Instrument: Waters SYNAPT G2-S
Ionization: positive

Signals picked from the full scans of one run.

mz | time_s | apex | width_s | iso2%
710.507 | 534 | 6.1e2 | 6 | -
377.268 | 534 | 5.9e2 | 4 | -
492.361 | 534 | 4.7e2 | 5 | -
425.410 | 534 | 4.6e2 | 7 | -
755.534 | 534 | 3.5e2 | 9 | -
856.596 | 534 | 3.5e2 | 8 | -
397.378 | 535 | 1.5e3 | 5 | -
730.566 | 535 | 1.3e3 | 5 | -
312.261 | 535 | 8.6e2 | 5 | -
638.387 | 535 | 4.9e2 | 7 | -
812.573 | 535 | 4.9e2 | 12 | -
340.394 | 536 | 1.6e3 | 4 | -
313.185 | 536 | 5.2e2 | 19 | -
591.218 | 536 | 4.0e2 | 27 | -
878.639 | 536 | 3.9e2 | 6 | -
810.432 | 536 | 3.3e2 | 14 | -
510.392 | 537 | 1.7e3 | 4 | -
161.060 | 537 | 1.2e3 | 5 | -
724.519 | 537 | 8.8e2 | 9 | -
790.589 | 537 | 8.8e2 | 5 | -
680.492 | 537 | 8.7e2 | 6 | -
768.546 | 537 | 7.3e2 | 8 | -
133.065 | 537 | 4.5e2 | 5 | -
354.284 | 537 | 3.4e2 | 36 | -
311.255 | 538 | 6.3e3 | 6 | -
746.560 | 538 | 1.8e3 | 6 | -
636.467 | 538 | 8.1e2 | 6 | -
592.443 | 538 | 5.0e2 | 9 | -
597.400 | 538 | 4.2e2 | 8 | -
401.243 | 538 | 3.2e2 | 8 | -
702.534 | 539 | 2.3e3 | 4 | 19
908.697 | 539 | 7.2e2 | 9 | -
356.285 | 539 | 4.2e2 | 23 | -
728.547 | 539 | 4.1e2 | 4 | -
255.232 | 539 | 3.8e2 | 6 | -
658.509 | 540 | 2.9e3 | 4 | -
614.484 | 540 | 2.9e3 | 4 | -
427.245 | 540 | 1.9e3 | 4 | -
443.220 | 540 | 7.8e2 | 8 | -
578.437 | 540 | 4.8e2 | 4 | -
